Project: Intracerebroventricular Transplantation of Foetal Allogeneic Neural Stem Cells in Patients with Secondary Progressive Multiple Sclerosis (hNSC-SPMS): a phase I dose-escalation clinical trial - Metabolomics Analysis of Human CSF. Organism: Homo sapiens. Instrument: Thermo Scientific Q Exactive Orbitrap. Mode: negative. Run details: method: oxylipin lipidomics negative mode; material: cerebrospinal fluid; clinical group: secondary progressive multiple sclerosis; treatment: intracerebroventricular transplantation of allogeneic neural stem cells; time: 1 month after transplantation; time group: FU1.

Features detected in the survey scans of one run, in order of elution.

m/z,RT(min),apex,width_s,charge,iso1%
380.997,4.17,2.8e4,2,-,-
551.086,4.17,2.6e4,2,-,-
376.025,4.17,2.6e4,2,-,-
467.054,4.17,2.5e4,2,-,-
453.037,4.17,2.3e4,2,-,-
517.031,4.17,2.2e4,2,-,-
436.959,4.17,2.1e4,2,-,-
233.924,4.17,2.1e4,2,-,-
557.086,4.18,8.8e4,2,1,50
627.037,4.18,7.2e4,2,1,49
249.978,4.18,7.2e4,20,-,-
434.963,4.18,4.3e4,2,-,-
507.028,4.18,4.2e4,2,1,36
274.972,4.18,3.6e4,2,-,-
581.047,4.18,2.8e4,2,-,-
306.961,4.18,2.6e4,2,-,-
313.182,4.18,2.3e4,2,-,-
265.599,4.19,2.2e4,2,-,-
271.228,4.20,1.5e5,9,1,17
323.107,4.20,6.3e4,3,-,-
401.123,4.20,2.8e4,2,-,-
795.376,4.20,2.8e4,4,1,58
325.104,4.20,2.6e4,3,-,-
377.162,4.20,2.2e4,3,-,-
333.136,4.21,2.6e5,3,1,19
365.141,4.21,8.1e4,6,1,22
355.112,4.21,2.8e4,6,-,-
391.271,4.21,2.1e4,2,-,-
292.995,4.21,2.1e4,2,-,-
425.054,4.22,2.4e5,3,1,31
302.022,4.22,4.6e4,3,-,-
301.023,4.23,3.1e5,3,-,-
223.376,4.23,9.2e4,2,-,-
226.987,4.23,7.5e4,2,-,-
435.082,4.23,7.0e4,3,1,35
367.014,4.23,4.9e4,2,-,-
222.683,4.23,4.7e4,3,-,-
233.028,4.23,4.5e4,2,-,-
479.108,4.23,3.8e4,3,1,41
503.067,4.23,3.1e4,1,-,-
439.054,4.23,2.9e4,1,-,-
385.308,4.23,2.3e4,2,-,-
349.055,4.23,1.2e5,2,1,26
291.016,4.23,8.4e4,2,-,-
283.086,4.23,7.4e4,3,-,-
269.034,4.23,3.0e4,2,-,-
381.054,4.23,2.7e4,2,-,-
390.077,4.23,2.4e4,3,-,-
182.082,4.23,2.3e4,20,-,-
373.213,4.24,3.3e4,2,-,-
319.123,4.24,2.4e4,7,-,-
383.242,4.24,1.7e5,2,1,24
351.231,4.24,3.0e4,2,-,-
451.229,4.24,2.7e4,2,-,-
517.031,4.24,2.1e4,2,-,-
559.385,4.26,7.4e4,4,1,31
284.975,4.26,5.9e4,5,-,-
313.239,4.27,7.9e4,3,1,16
222.678,4.27,5.1e4,6,-,-
130.982,4.27,2.4e4,20,-,-
445.085,4.27,3.3e5,3,1,34
499.073,4.27,2.7e5,4,1,37
509.101,4.27,1.9e5,2,1,37
463.096,4.27,1.6e5,2,1,37
553.127,4.27,6.1e4,2,1,45
389.255,4.27,2.1e4,2,-,-
375.025,4.28,1.2e5,5,1,27
409.022,4.28,8.2e4,2,1,28
377.039,4.28,3.3e4,2,-,-
441.033,4.28,2.8e4,2,-,-
158.986,4.28,2.3e4,18,-,-
527.021,4.29,3.3e5,2,1,41
436.971,4.29,8.9e4,2,1,38
573.026,4.29,7.5e4,2,1,47
562.998,4.29,5.0e4,2,1,42
365.231,4.29,2.7e4,2,-,-
359.011,4.29,2.5e4,7,-,-
379.143,4.29,2.2e4,2,-,-
391.270,4.29,2.1e4,2,-,-
297.244,4.30,2.8e5,3,1,18
167.019,4.30,2.2e5,4,-,-
311.223,4.30,9.6e4,2,1,18
595.009,4.30,3.3e4,2,-,-
505.052,4.30,3.2e4,9,-,-
195.014,4.30,2.9e4,2,-,-
171.138,4.30,2.6e4,6,-,-
485.020,4.30,6.3e4,3,1,30
299.223,4.30,5.1e4,3,-,-
307.047,4.30,4.7e4,2,-,-
365.035,4.30,3.5e4,3,-,-
168.019,4.30,2.5e4,4,-,-
283.994,4.30,2.1e4,4,-,-
416.375,4.31,1.1e5,2,1,31
233.028,4.31,2.7e4,3,-,-
282.995,4.32,9.4e4,4,-,-
479.018,4.32,3.2e4,2,-,-
425.054,4.33,8.1e4,5,-,-
427.050,4.33,4.7e4,4,-,-
393.250,4.33,4.2e4,2,-,-
479.108,4.33,2.5e4,4,-,-
295.228,4.33,2.2e4,6,-,-
301.023,4.34,2.2e5,5,1,14
317.071,4.34,2.0e5,2,-,-
627.165,4.34,1.8e5,2,1,48
313.657,4.34,1.6e5,2,-,-
387.097,4.34,1.2e5,2,-,-
415.318,4.34,1.1e5,3,1,27
312.497,4.34,1.1e5,2,-,-
269.034,4.34,1.0e5,3,-,-
312.505,4.34,9.8e4,2,-,-
403.110,4.34,7.5e4,3,1,35
381.054,4.34,6.9e4,3,-,-
242.038,4.34,6.6e4,3,-,-
243.036,4.34,5.9e4,2,-,-
458.001,4.34,4.5e4,3,-,-
525.041,4.34,4.3e4,3,1,50
519.103,4.34,4.1e4,2,-,-
558.017,4.34,4.0e4,3,-,-
353.049,4.34,3.9e4,2,-,-
292.995,4.34,3.9e4,3,-,-
415.004,4.34,3.6e4,2,-,-
382.053,4.34,3.5e4,2,-,-
416.002,4.34,2.9e4,2,-,-
680.077,4.34,2.4e4,1,-,-
201.940,4.34,2.1e4,19,-,-
363.077,4.34,4.8e4,2,-,-
413.003,4.34,4.2e4,3,-,-
389.095,4.34,2.6e4,1,-,-
267.054,4.34,2.1e4,2,-,-
463.059,4.35,1.3e5,2,1,42
517.046,4.35,9.4e4,3,1,28
459.007,4.35,6.3e4,3,-,-
279.164,4.35,4.8e4,3,-,-
437.025,4.35,4.1e4,3,1,33
318.980,4.35,3.4e4,2,-,-
527.075,4.35,3.1e4,3,-,-
571.100,4.35,2.5e4,2,-,-
409.273,4.35,1.3e5,2,1,22
472.339,4.35,2.8e4,3,-,-
300.026,4.36,3.1e5,5,-,-
225.007,4.36,2.6e5,8,-,-
521.083,4.36,2.2e5,3,1,39
585.099,4.36,1.0e5,2,1,43
575.070,4.36,8.9e4,2,1,40
377.162,4.36,4.5e4,2,-,-
291.161,4.36,3.9e4,4,-,-
323.168,4.36,3.6e4,6,-,-
785.507,4.36,2.5e4,2,-,-
321.175,4.36,2.3e4,2,-,-
449.061,4.37,3.9e4,3,-,-
367.014,4.37,3.3e4,2,-,-
407.257,4.37,1.5e5,2,1,23
226.987,4.37,4.9e4,4,-,-
226.007,4.38,5.0e4,4,-,-
100.932,4.39,3.2e5,11,-,-
168.019,4.39,1.7e5,3,-,-
632.036,4.39,1.5e5,4,-,-
136.972,4.39,1.4e5,2,-,-
151.987,4.39,9.4e4,3,-,-
491.144,4.39,8.0e4,2,-,-
506.051,4.39,4.7e4,4,-,-
137.026,4.40,3.0e5,3,-,-
153.002,4.40,2.6e5,2,-,-
193.035,4.40,1.6e5,2,-,-
152.967,4.40,1.5e5,2,-,-
409.022,4.40,1.3e5,4,-,-
179.019,4.40,1.2e5,3,-,-
132.976,4.40,1.1e5,3,-,-
411.019,4.40,1.0e5,3,-,-
165.556,4.40,6.6e4,3,-,-
213.042,4.40,5.6e4,4,-,-
427.067,4.41,3.0e5,3,1,23
165.815,4.41,2.5e5,2,-,-
224.031,4.41,2.0e5,5,-,-
358.993,4.41,1.2e5,2,-,-
150.811,4.41,1.1e5,2,-,-
195.014,4.41,1.1e5,2,-,-
212.045,4.41,1.1e5,2,-,-
532.987,4.41,8.4e4,2,-,-
455.072,4.41,8.3e4,3,-,-
357.014,4.41,2.4e5,4,1,37
313.164,4.41,2.2e5,6,-,-
477.129,4.41,1.6e5,3,1,41
166.810,4.41,1.5e5,2,-,-
233.028,4.41,1.1e5,3,-,-
101.932,4.41,5.4e4,6,-,-
114.933,4.41,5.2e4,4,-,-
432.032,4.42,1.2e5,2,-,-
532.020,4.42,1.1e5,2,-,-
633.037,4.42,7.4e4,4,-,-
323.169,4.42,6.2e4,2,-,-
173.117,4.42,6.0e4,3,-,-
510.120,4.42,6.0e4,3,-,-
159.066,4.42,5.7e4,3,-,-
380.159,4.42,5.3e4,5,-,-
221.154,4.42,2.1e5,3,-,-
166.265,4.42,1.7e5,2,-,-
218.982,4.42,6.8e4,5,-,-
451.023,4.42,6.0e4,2,-,-
327.254,4.43,3.3e5,3,1,22
